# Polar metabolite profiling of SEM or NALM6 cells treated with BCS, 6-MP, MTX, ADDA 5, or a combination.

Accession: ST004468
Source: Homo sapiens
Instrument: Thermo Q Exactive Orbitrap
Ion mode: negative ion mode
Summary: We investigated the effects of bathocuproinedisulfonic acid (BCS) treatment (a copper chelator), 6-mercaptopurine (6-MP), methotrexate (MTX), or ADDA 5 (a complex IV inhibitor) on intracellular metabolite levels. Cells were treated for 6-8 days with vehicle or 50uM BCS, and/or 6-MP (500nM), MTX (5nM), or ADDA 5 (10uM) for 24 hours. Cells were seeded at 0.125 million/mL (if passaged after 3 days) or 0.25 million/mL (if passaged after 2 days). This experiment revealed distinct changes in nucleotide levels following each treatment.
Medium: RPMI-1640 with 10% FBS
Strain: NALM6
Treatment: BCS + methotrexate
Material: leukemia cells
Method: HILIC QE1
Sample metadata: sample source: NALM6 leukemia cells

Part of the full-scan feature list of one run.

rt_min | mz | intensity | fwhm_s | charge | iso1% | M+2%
8.24 | 337.090 | 1.9e6 | 8 | - | - | -
8.24 | 409.099 | 1.6e6 | 8 | - | - | -
8.24 | 229.976 | 1.3e6 | 6 | - | - | -
8.24 | 259.985 | 1.1e6 | 8 | - | - | -
8.24 | 255.233 | 9.3e5 | 14 | - | - | -
8.24 | 426.938 | 9.0e5 | 8 | - | - | -
8.24 | 263.003 | 7.1e5 | 4 | - | - | -
8.24 | 276.988 | 6.7e5 | 5 | - | - | -
8.24 | 392.065 | 6.7e5 | 4 | - | - | -
8.24 | 291.975 | 6.7e5 | 5 | - | - | -
8.24 | 124.988 | 6.4e5 | 10 | - | - | -
8.24 | 303.967 | 6.0e5 | 8 | - | - | -
8.24 | 283.265 | 5.8e5 | 5 | - | - | -
8.24 | 229.047 | 5.6e5 | 4 | - | - | -
8.24 | 304.463 | 5.2e5 | 4 | - | - | -
8.24 | 229.959 | 5.0e5 | 5 | - | - | -
8.24 | 259.978 | 4.9e5 | 5 | - | - | -
8.24 | 362.110 | 4.5e5 | 5 | - | - | -
8.26 | 233.030 | 5.1e5 | 7 | - | - | -
8.26 | 231.051 | 4.3e5 | 5 | - | - | -
8.32 | 339.057 | 7.5e5 | 6 | - | - | -
8.32 | 457.056 | 6.5e5 | 6 | 1 | 27 | -
8.32 | 461.075 | 5.1e5 | 10 | 1 | 8 | -
8.32 | 337.042 | 4.6e5 | 6 | - | - | -
8.32 | 261.062 | 4.4e5 | 10 | - | - | -
8.34 | 154.999 | 6.1e6 | 14 | - | - | -
8.34 | 249.062 | 5.7e6 | 4 | 1 | 11 | -
8.34 | 305.052 | 3.3e6 | 5 | - | - | -
8.34 | 247.046 | 3.1e6 | 5 | 1 | 11 | -
8.34 | 321.047 | 2.9e6 | 6 | 1 | 14 | 1
8.34 | 152.060 | 2.1e6 | 6 | - | - | -
8.34 | 320.063 | 1.5e6 | 5 | - | - | -
8.34 | 390.082 | 1.5e6 | 5 | 1 | 40 | -
8.34 | 344.060 | 1.4e6 | 6 | 1 | 17 | -
8.34 | 292.068 | 1.1e6 | 13 | - | - | -
8.34 | 358.091 | 9.2e5 | 6 | - | - | -
8.34 | 244.059 | 9.1e5 | 5 | - | - | -
8.34 | 291.073 | 7.3e5 | 10 | - | - | -
8.34 | 319.079 | 7.2e5 | 4 | - | - | -
8.34 | 338.073 | 6.7e5 | 5 | - | - | -
8.34 | 258.986 | 6.6e5 | 14 | - | - | -
8.34 | 369.057 | 5.9e5 | 10 | - | - | -
8.34 | 489.070 | 4.7e5 | 11 | - | - | -
8.34 | 262.057 | 4.6e5 | 5 | - | - | -
8.34 | 235.046 | 4.2e5 | 5 | - | - | -
8.45 | 277.057 | 7.0e6 | 4 | - | - | -
8.45 | 182.010 | 6.9e6 | 35 | 1 | 8 | -
8.45 | 175.033 | 5.4e6 | 6 | - | - | -
8.45 | 309.019 | 5.2e6 | 4 | 1 | 12 | 5
8.45 | 257.982 | 5.0e6 | 4 | 1 | 12 | 9
8.45 | 306.986 | 4.6e6 | 4 | - | - | -
8.45 | 209.031 | 4.0e6 | 6 | - | - | -
8.45 | 214.049 | 4.0e6 | 6 | - | - | -
8.45 | 96.970 | 3.6e6 | 6 | - | - | -
8.45 | 175.035 | 3.5e6 | 6 | - | - | -
8.45 | 112.988 | 3.4e6 | 6 | - | - | -
8.45 | 104.035 | 3.2e6 | 6 | - | - | -
8.45 | 85.030 | 3.2e6 | 6 | - | - | -
8.45 | 106.996 | 2.9e6 | 6 | - | - | -
8.45 | 113.025 | 2.9e6 | 6 | - | - | -
8.45 | 305.052 | 2.9e6 | 3 | - | - | -
8.45 | 74.025 | 2.8e6 | 6 | - | - | -
8.45 | 385.063 | 2.6e6 | 4 | 1 | 15 | -
8.45 | 396.999 | 2.4e6 | 6 | 1 | 19 | 5
8.45 | 247.046 | 2.3e6 | 3 | - | - | -
8.45 | 182.059 | 2.3e6 | 6 | - | - | -
8.45 | 229.977 | 2.2e6 | 3 | 1 | 7 | -
8.45 | 331.072 | 2.2e6 | 3 | - | - | -
8.45 | 323.063 | 2.0e6 | 3 | 1 | 12 | 1
8.45 | 406.009 | 1.9e6 | 4 | 1 | 18 | 2
8.45 | 573.031 | 1.7e6 | 4 | 1 | 29 | -
8.45 | 393.049 | 1.7e6 | 6 | 1 | 16 | -
8.45 | 88.988 | 1.6e6 | 6 | - | - | -
8.45 | 157.014 | 1.4e6 | 6 | - | - | -
8.45 | 116.007 | 1.3e6 | 6 | - | - | -
8.45 | 175.087 | 1.3e6 | 6 | - | - | -
8.45 | 119.035 | 1.3e6 | 6 | - | - | -
8.45 | 219.051 | 1.2e6 | 6 | - | - | -
8.45 | 168.043 | 1.1e6 | 6 | - | - | -
8.45 | 366.068 | 1.0e6 | 5 | 1 | 11 | -
8.45 | 145.062 | 9.3e5 | 6 | - | - | -
8.45 | 244.059 | 8.6e5 | 4 | - | - | -
8.45 | 169.014 | 8.6e5 | 5 | - | - | -
8.45 | 262.019 | 6.8e5 | 5 | - | - | -
8.45 | 148.050 | 6.8e5 | 6 | - | - | -
8.45 | 550.119 | 5.8e5 | 11 | 1 | 15 | -
8.45 | 287.042 | 5.4e5 | 3 | - | - | -
8.45 | 275.041 | 5.3e5 | 4 | - | - | -
8.45 | 259.046 | 4.6e5 | 4 | - | - | -
8.45 | 124.988 | 4.2e5 | 8 | - | - | -
8.47 | 427.055 | 4.5e5 | 5 | - | - | -
8.56 | 257.982 | 5.5e6 | 3 | 1 | 12 | 8
8.56 | 307.065 | 5.4e6 | 3 | - | - | -
8.56 | 261.073 | 2.4e6 | 3 | 1 | 10 | -
8.56 | 85.030 | 2.3e6 | 6 | - | - | -
8.56 | 137.041 | 1.9e6 | 6 | - | - | -
8.56 | 432.081 | 1.8e6 | 3 | - | - | -
8.56 | 251.024 | 1.4e6 | 4 | - | - | -
8.56 | 119.035 | 1.1e6 | 5 | - | - | -
8.56 | 150.044 | 1.0e6 | 6 | - | - | -
8.56 | 294.084 | 1.0e6 | 3 | - | - | -
8.56 | 170.010 | 8.4e5 | 39 | - | - | -
8.56 | 525.038 | 7.5e5 | 3 | 1 | 32 | -
8.56 | 686.123 | 7.1e5 | 4 | - | - | -
8.56 | 121.041 | 7.1e5 | 6 | - | - | -
8.56 | 292.068 | 7.0e5 | 3 | - | - | -
8.56 | 244.060 | 7.0e5 | 4 | - | - | -
8.56 | 274.057 | 6.8e5 | 3 | - | - | -
8.56 | 265.057 | 6.6e5 | 4 | - | - | -
8.56 | 181.062 | 6.3e5 | 5 | - | - | -
8.56 | 353.009 | 5.9e5 | 4 | - | - | -
8.56 | 255.063 | 5.6e5 | 5 | - | - | -
8.56 | 322.981 | 5.4e5 | 3 | - | - | -
8.56 | 291.084 | 5.2e5 | 3 | - | - | -
8.56 | 154.051 | 5.1e5 | 5 | - | - | -
8.56 | 272.089 | 4.9e5 | 3 | - | - | -
8.56 | 83.025 | 4.8e5 | 5 | - | - | -
8.56 | 116.035 | 4.8e5 | 6 | - | - | -
8.56 | 236.037 | 4.7e5 | 3 | - | - | -
8.56 | 225.052 | 4.7e5 | 4 | - | - | -
8.56 | 337.999 | 4.7e5 | 3 | - | - | -
8.56 | 111.020 | 4.3e5 | 27 | - | - | -
8.59 | 103.004 | 1.4e6 | 16 | - | - | -
8.59 | 245.972 | 5.4e5 | 14 | - | - | -
8.64 | 675.070 | 5.1e6 | 8 | 1 | 26 | 11
8.64 | 569.013 | 2.3e6 | 8 | 1 | 25 | 9
8.64 | 558.065 | 1.6e6 | 8 | 1 | 18 | -
8.64 | 366.971 | 1.4e6 | 10 | - | - | -
8.64 | 323.063 | 1.4e6 | 8 | 1 | 14 | -
8.64 | 109.041 | 1.1e6 | 40 | - | - | -
8.64 | 123.057 | 8.4e5 | 11 | - | - | -
8.64 | 354.073 | 7.8e5 | 5 | - | - | -
8.64 | 293.176 | 5.7e5 | 5 | - | - | -
8.64 | 225.052 | 5.2e5 | 5 | - | - | -
8.64 | 138.002 | 5.1e5 | 11 | - | - | -
8.64 | 275.014 | 4.6e5 | 10 | - | - | -
8.66 | 678.074 | 7.5e5 | 5 | 1 | 27 | -
8.66 | 291.975 | 5.0e5 | 5 | - | - | -
8.67 | 257.982 | 6.7e6 | 10 | 1 | 12 | 18
8.67 | 307.065 | 6.1e6 | 8 | 1 | 8 | -
8.67 | 123.999 | 5.4e6 | 10 | 1 | 7 | -
8.67 | 367.052 | 4.9e6 | 4 | - | - | -
8.67 | 309.019 | 4.5e6 | 4 | - | - | -
8.67 | 169.992 | 4.5e6 | 35 | 1 | 8 | -
8.67 | 106.996 | 4.4e6 | 8 | - | - | -
8.67 | 277.057 | 4.3e6 | 4 | - | - | -
8.67 | 566.980 | 3.2e6 | 8 | 1 | 19 | 8
8.67 | 96.970 | 2.8e6 | 10 | - | - | -
8.67 | 413.067 | 2.7e6 | 8 | 1 | 17 | -
8.67 | 382.966 | 2.7e6 | 4 | 1 | 15 | 10
8.67 | 375.038 | 2.7e6 | 5 | - | - | -
8.67 | 78.959 | 2.5e6 | 8 | - | - | -
8.67 | 320.063 | 2.4e6 | 9 | 1 | 18 | -
8.67 | 436.082 | 2.2e6 | 10 | - | - | -
8.67 | 396.999 | 2.1e6 | 5 | - | - | -
8.67 | 327.048 | 2.0e6 | 5 | 1 | 11 | -
8.67 | 190.036 | 1.8e6 | 10 | - | - | -
8.67 | 136.041 | 1.8e6 | 27 | - | - | -
8.67 | 261.073 | 1.7e6 | 8 | - | - | -
8.67 | 192.988 | 1.7e6 | 6 | - | - | -
8.67 | 381.045 | 1.6e6 | 8 | - | - | -
8.67 | 248.984 | 1.6e6 | 3 | - | - | -
8.67 | 274.057 | 1.5e6 | 8 | 1 | 17 | -
8.67 | 335.017 | 1.4e6 | 4 | 1 | 13 | -
8.67 | 305.052 | 1.4e6 | 9 | - | - | -
8.67 | 302.052 | 1.3e6 | 10 | 1 | 16 | -
8.67 | 132.030 | 1.3e6 | 10 | - | - | -
8.67 | 251.024 | 1.3e6 | 4 | - | - | -
8.67 | 138.986 | 1.2e6 | 10 | - | - | -
8.67 | 371.020 | 1.2e6 | 3 | - | - | -
8.67 | 119.035 | 1.1e6 | 6 | - | - | -
8.67 | 335.063 | 1.1e6 | 10 | - | - | -
8.67 | 589.027 | 1.1e6 | 5 | 1 | 16 | -
8.67 | 212.963 | 1.1e6 | 5 | - | - | -
8.67 | 124.040 | 1.0e6 | 8 | - | - | -
8.67 | 229.977 | 1.0e6 | 5 | - | - | -
8.67 | 365.003 | 9.9e5 | 6 | - | - | -
8.67 | 321.047 | 9.8e5 | 9 | - | - | -
8.67 | 118.051 | 9.8e5 | 8 | - | - | -
8.67 | 151.051 | 9.7e5 | 8 | - | - | -
8.67 | 134.047 | 9.5e5 | 10 | - | - | -
8.67 | 166.015 | 9.5e5 | 21 | - | - | -
8.67 | 85.005 | 9.1e5 | 19 | - | - | -
8.67 | 152.989 | 8.9e5 | 39 | - | - | -
8.67 | 196.062 | 8.6e5 | 16 | - | - | -
8.67 | 499.062 | 8.4e5 | 10 | 1 | 26 | -
8.67 | 179.046 | 8.4e5 | 10 | - | - | -
8.67 | 130.015 | 8.3e5 | 8 | - | - | -
8.67 | 244.060 | 7.9e5 | 4 | - | - | -
8.67 | 247.094 | 7.7e5 | 8 | - | - | -
8.67 | 152.035 | 7.7e5 | 22 | - | - | -
8.67 | 261.062 | 7.6e5 | 5 | - | - | -
8.67 | 153.031 | 7.5e5 | 27 | - | - | -
8.67 | 247.046 | 7.3e5 | 5 | - | - | -
8.67 | 341.045 | 7.2e5 | 9 | - | - | -
8.67 | 262.018 | 7.1e5 | 3 | - | - | -
8.67 | 152.996 | 7.0e5 | 10 | - | - | -
8.67 | 407.028 | 6.9e5 | 4 | - | - | -
8.67 | 319.079 | 6.9e5 | 11 | 1 | 22 | -
8.67 | 426.938 | 6.8e5 | 7 | - | - | -
